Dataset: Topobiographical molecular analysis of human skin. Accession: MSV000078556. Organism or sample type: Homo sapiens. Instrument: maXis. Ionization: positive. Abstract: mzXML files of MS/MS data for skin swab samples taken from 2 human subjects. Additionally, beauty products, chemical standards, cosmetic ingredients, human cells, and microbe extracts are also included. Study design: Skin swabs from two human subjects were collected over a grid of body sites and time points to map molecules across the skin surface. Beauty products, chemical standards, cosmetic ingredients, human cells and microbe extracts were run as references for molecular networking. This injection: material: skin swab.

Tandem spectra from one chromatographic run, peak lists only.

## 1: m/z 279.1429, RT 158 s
add_peak(237.0915, 1000); add_peak(211.0735, 926); add_peak(249.0786, 505); add_peak(251.1077, 421); add_peak(219.0913, 355); add_peak(225.0934, 355); add_peak(243.1238, 337); add_peak(238.0948, 280); add_peak(128.0631, 271); add_peak(115.0534, 252); add_peak(107.0499, 243); add_peak(165.0712, 243); add_peak(267.0924, 243); add_peak(127.0415, 234)

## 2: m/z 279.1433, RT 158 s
add_peak(225.0885, 1000); add_peak(211.0757, 972); add_peak(237.0909, 474); add_peak(199.0749, 325); add_peak(258.0811, 293); add_peak(238.0970, 274); add_peak(212.0815, 223); add_peak(186.0591, 200); add_peak(159.0825, 195); add_peak(267.0864, 195); add_peak(144.0934, 177); add_peak(154.0823, 172); add_peak(171.0788, 167); add_peak(226.0963, 163)

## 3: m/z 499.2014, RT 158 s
add_peak(289.0727, 1000); add_peak(496.1810, 844); add_peak(181.0537, 813); add_peak(255.1077, 782); add_peak(309.0839, 782); add_peak(153.0466, 750); add_peak(108.0251, 719); add_peak(117.0738, 719); add_peak(216.0283, 719); add_peak(233.0540, 719); add_peak(496.6945, 719); add_peak(416.6812, 688); add_peak(438.2390, 688); add_peak(249.1006, 657)

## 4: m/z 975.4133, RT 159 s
add_peak(499.1928, 1000); add_peak(500.1961, 485); add_peak(495.2325, 110); add_peak(316.1674, 74); add_peak(237.0858, 65); add_peak(502.2128, 63); add_peak(497.1834, 58); add_peak(279.1339, 51); add_peak(337.1364, 50); add_peak(127.0393, 48); add_peak(238.0980, 46); add_peak(249.0849, 46); add_peak(501.1950, 46); add_peak(370.1307, 43)

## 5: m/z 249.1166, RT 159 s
add_peak(249.1131, 1000); add_peak(144.0553, 172); add_peak(189.0903, 169); add_peak(116.0617, 159); add_peak(231.1024, 134); add_peak(141.0723, 128); add_peak(145.0649, 106); add_peak(159.0833, 103); add_peak(105.0355, 94); add_peak(218.0938, 81); add_peak(222.1284, 81); add_peak(115.0543, 75); add_peak(155.0497, 75); add_peak(156.0546, 75)

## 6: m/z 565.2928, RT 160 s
add_peak(563.1367, 1000); add_peak(562.3315, 612); add_peak(145.0737, 592); add_peak(337.1035, 592); add_peak(211.0807, 530); add_peak(177.0554, 510); add_peak(436.1358, 490); add_peak(193.0793, 469); add_peak(203.0308, 469); add_peak(139.0387, 449); add_peak(560.3174, 449); add_peak(563.1987, 449); add_peak(219.1017, 428); add_peak(473.6808, 428)

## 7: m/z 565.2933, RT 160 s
add_peak(563.1371, 1000); add_peak(337.1050, 550); add_peak(316.1848, 313); add_peak(305.1296, 300); add_peak(369.2287, 300); add_peak(488.2540, 300); add_peak(562.7199, 300); add_peak(221.0748, 287); add_peak(320.0072, 287); add_peak(366.1398, 287); add_peak(321.1232, 275); add_peak(507.0247, 275); add_peak(137.0647, 262); add_peak(177.0492, 262)

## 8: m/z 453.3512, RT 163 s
add_peak(209.1651, 1000); add_peak(181.0490, 925); add_peak(227.0892, 773); add_peak(114.0926, 736); add_peak(435.3276, 698); add_peak(153.0539, 641); add_peak(157.0844, 472); add_peak(315.0580, 434); add_peak(109.1023, 415); add_peak(141.0454, 415); add_peak(255.1331, 415); add_peak(281.0637, 415); add_peak(357.2966, 415); add_peak(110.0471, 396)

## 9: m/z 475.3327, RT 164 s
add_peak(279.1313, 1000); add_peak(237.0941, 930); add_peak(211.0769, 790); add_peak(297.1526, 744); add_peak(457.3066, 698); add_peak(388.0872, 628); add_peak(195.0845, 605); add_peak(208.1274, 605); add_peak(433.2589, 605); add_peak(219.0721, 558); add_peak(221.1072, 535); add_peak(195.0595, 512); add_peak(297.2086, 512); add_peak(258.0854, 488)

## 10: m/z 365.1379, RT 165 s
add_peak(365.1357, 1000); add_peak(236.0960, 67); add_peak(222.1402, 62); add_peak(302.1053, 62); add_peak(135.0472, 59); add_peak(151.0950, 59); add_peak(175.0584, 57); add_peak(195.1012, 57); add_peak(121.0239, 54); add_peak(224.0466, 54); add_peak(119.0504, 52); add_peak(120.0939, 52); add_peak(151.0755, 52); add_peak(167.0676, 52)

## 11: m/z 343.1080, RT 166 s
add_peak(181.0502, 1000); add_peak(163.0775, 349); add_peak(105.0341, 214); add_peak(199.0595, 158); add_peak(325.0926, 149); add_peak(155.0744, 130); add_peak(140.0477, 99); add_peak(326.0916, 87); add_peak(227.1853, 76); add_peak(151.0389, 73); add_peak(160.0637, 70); add_peak(183.0547, 70); add_peak(327.1635, 70); add_peak(165.0776, 68)

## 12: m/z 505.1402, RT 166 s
add_peak(131.0480, 1000); add_peak(346.1117, 791); add_peak(502.1169, 791); add_peak(315.0582, 698); add_peak(498.2486, 674); add_peak(236.2091, 581); add_peak(324.1319, 581); add_peak(177.1665, 558); add_peak(487.1149, 558); add_peak(121.0677, 535); add_peak(108.0562, 511); add_peak(279.3068, 511); add_peak(189.0807, 488); add_peak(343.1591, 488)

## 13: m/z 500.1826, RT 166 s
add_peak(181.0495, 1000); add_peak(343.1005, 275); add_peak(151.0414, 108); add_peak(199.0605, 96); add_peak(182.0505, 93); add_peak(153.0520, 91); add_peak(138.0464, 89); add_peak(344.1093, 67); add_peak(443.1642, 60); add_peak(119.0483, 57); add_peak(323.8563, 57); add_peak(231.0281, 55); add_peak(333.0804, 55); add_peak(342.0845, 55)

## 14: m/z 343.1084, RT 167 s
add_peak(181.0500, 1000); add_peak(163.0760, 193); add_peak(325.0897, 191); add_peak(199.0603, 177); add_peak(182.0534, 167); add_peak(105.0327, 59); add_peak(97.0273, 57); add_peak(138.0330, 46); add_peak(326.0954, 46); add_peak(109.0298, 45); add_peak(153.0551, 45); add_peak(164.0769, 45); add_peak(183.0563, 41)

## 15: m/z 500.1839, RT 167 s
add_peak(181.0498, 1000); add_peak(343.1023, 379); add_peak(182.0567, 225); add_peak(199.0591, 205); add_peak(153.0542, 173); add_peak(325.0925, 113); add_peak(110.0347, 107); add_peak(500.1833, 98); add_peak(140.0445, 87); add_peak(183.0580, 84); add_peak(137.0298, 69); add_peak(246.1131, 66); add_peak(283.1294, 66); add_peak(317.0941, 66)

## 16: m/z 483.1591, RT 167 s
add_peak(181.0497, 1000); add_peak(153.0541, 156); add_peak(182.0519, 156); add_peak(343.1058, 124); add_peak(249.0724, 121); add_peak(283.1576, 121); add_peak(481.2613, 117); add_peak(199.0586, 106); add_peak(231.0703, 106); add_peak(120.0765, 103); add_peak(290.1149, 92); add_peak(205.0841, 89); add_peak(241.0685, 89); add_peak(153.0786, 82)

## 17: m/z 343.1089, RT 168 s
add_peak(181.0499, 1000); add_peak(163.0758, 704); add_peak(325.0932, 335); add_peak(105.0342, 257); add_peak(341.1944, 214); add_peak(164.0814, 171); add_peak(182.0546, 138); add_peak(199.0630, 105); add_peak(99.0572, 89); add_peak(106.0403, 89); add_peak(209.1596, 89); add_peak(237.1583, 89); add_peak(97.0304, 82); add_peak(139.0737, 82)

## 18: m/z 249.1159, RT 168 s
add_peak(249.1126, 1000); add_peak(204.0815, 109); add_peak(116.0594, 100); add_peak(141.0670, 100); add_peak(233.0859, 100); add_peak(115.0577, 97); add_peak(199.0743, 85); add_peak(231.1077, 82); add_peak(205.0885, 79); add_peak(124.0742, 76); add_peak(219.1059, 76); add_peak(129.0739, 69); add_peak(212.0464, 69); add_peak(131.0772, 66)

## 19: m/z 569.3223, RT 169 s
add_peak(569.3151, 1000); add_peak(219.1056, 134); add_peak(361.1689, 134); add_peak(484.1178, 109); add_peak(247.9378, 88); add_peak(117.9596, 85); add_peak(175.0820, 85); add_peak(341.1876, 85); add_peak(385.1826, 81); add_peak(283.1039, 77); add_peak(309.1294, 77); add_peak(542.7526, 77); add_peak(330.9536, 74); add_peak(362.1712, 74)

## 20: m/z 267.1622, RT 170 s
add_peak(249.1118, 1000); add_peak(265.1387, 732); add_peak(207.0962, 402); add_peak(249.1396, 340); add_peak(123.0444, 268); add_peak(145.0648, 268); add_peak(233.1877, 268); add_peak(109.0296, 237); add_peak(191.1063, 237); add_peak(205.1209, 237); add_peak(119.0871, 227); add_peak(189.1311, 227); add_peak(233.2301, 227); add_peak(247.1027, 227)

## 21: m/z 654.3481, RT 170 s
add_peak(654.3419, 1000); add_peak(345.1691, 109); add_peak(196.0159, 98); add_peak(423.0078, 98); add_peak(313.1448, 91); add_peak(338.1038, 84); add_peak(551.2059, 84); add_peak(267.1628, 80); add_peak(625.3175, 80); add_peak(151.0388, 76); add_peak(195.0679, 76); add_peak(222.0543, 76); add_peak(490.5962, 76); add_peak(593.1243, 76)

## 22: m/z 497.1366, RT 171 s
add_peak(181.0503, 1000); add_peak(343.1029, 263); add_peak(325.0957, 224); add_peak(337.1031, 224); add_peak(182.0553, 210); add_peak(140.0454, 128); add_peak(199.0608, 128); add_peak(344.1029, 125); add_peak(153.0540, 114); add_peak(271.0945, 107); add_peak(495.1837, 107); add_peak(121.0304, 93); add_peak(95.0501, 85); add_peak(185.0671, 85)

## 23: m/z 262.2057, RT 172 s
add_peak(182.1068, 1000); add_peak(235.0627, 156); add_peak(209.1551, 117); add_peak(133.1043, 102); add_peak(137.0973, 76); add_peak(236.0614, 76); add_peak(218.0658, 73); add_peak(111.0080, 70); add_peak(191.1437, 68); add_peak(204.0035, 68); add_peak(154.0819, 65); add_peak(191.0421, 62); add_peak(127.1177, 60); add_peak(183.1088, 60)

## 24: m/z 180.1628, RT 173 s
add_peak(163.1332, 1000); add_peak(107.0709, 560); add_peak(154.0764, 274); add_peak(126.0447, 162); add_peak(119.0545, 154); add_peak(113.0257, 130); add_peak(101.0945, 118); add_peak(164.1385, 97); add_peak(128.0598, 91); add_peak(141.0690, 91); add_peak(175.0657, 81); add_peak(160.9905, 77); add_peak(147.0426, 69); add_peak(101.0458, 61)

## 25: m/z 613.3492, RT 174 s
add_peak(613.3418, 1000); add_peak(267.1605, 94); add_peak(610.3817, 79); add_peak(370.1653, 71); add_peak(315.0863, 54); add_peak(177.1109, 49); add_peak(453.6594, 47); add_peak(268.1641, 45); add_peak(195.9853, 43); add_peak(207.1134, 43); add_peak(252.1252, 43); add_peak(366.1294, 43); add_peak(453.1768, 43); add_peak(464.1020, 43)

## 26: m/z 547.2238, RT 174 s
add_peak(227.0624, 1000); add_peak(267.1576, 818); add_peak(327.1598, 750); add_peak(175.0164, 591); add_peak(404.1636, 591); add_peak(222.1402, 568); add_peak(227.1043, 568); add_peak(185.1131, 545); add_peak(145.0449, 523); add_peak(243.0132, 523); add_peak(177.1162, 500); add_peak(295.1619, 500); add_peak(305.1331, 500); add_peak(226.9935, 477)

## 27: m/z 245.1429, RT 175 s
add_peak(171.1041, 1000); add_peak(227.1286, 659); add_peak(125.0968, 642); add_peak(189.1135, 568); add_peak(126.1010, 426); add_peak(135.0826, 358); add_peak(153.0925, 239); add_peak(209.1096, 227); add_peak(219.0920, 216); add_peak(141.0939, 205); add_peak(185.1190, 188); add_peak(127.1034, 153); add_peak(125.1440, 136); add_peak(154.0789, 136)

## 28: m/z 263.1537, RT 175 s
add_peak(227.1268, 1000); add_peak(245.1387, 859); add_peak(189.1123, 535); add_peak(171.1008, 356); add_peak(228.1341, 310); add_peak(227.1672, 281); add_peak(125.0965, 279); add_peak(209.1525, 253); add_peak(235.0653, 164); add_peak(246.1407, 155); add_peak(210.1590, 149); add_peak(97.1001, 129); add_peak(182.1013, 115); add_peak(190.1155, 109)

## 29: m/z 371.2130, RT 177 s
add_peak(191.1429, 1000); add_peak(133.1021, 659); add_peak(137.0969, 475); add_peak(209.1539, 365); add_peak(192.1479, 225); add_peak(134.1034, 144); add_peak(369.2224, 122); add_peak(105.0700, 114); add_peak(121.1021, 87); add_peak(135.0825, 87); add_peak(337.1752, 86); add_peak(348.6696, 78); add_peak(348.1582, 75); add_peak(149.1340, 70)

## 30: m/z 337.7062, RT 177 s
add_peak(329.1879, 1000); add_peak(188.1060, 449); add_peak(329.6891, 420); add_peak(318.1972, 324); add_peak(232.1327, 256); add_peak(210.1132, 233); add_peak(329.0181, 227); add_peak(174.0761, 216); add_peak(318.6974, 205); add_peak(133.0863, 193); add_peak(251.0777, 165); add_peak(166.0915, 153); add_peak(254.1386, 153); add_peak(335.8510, 153)
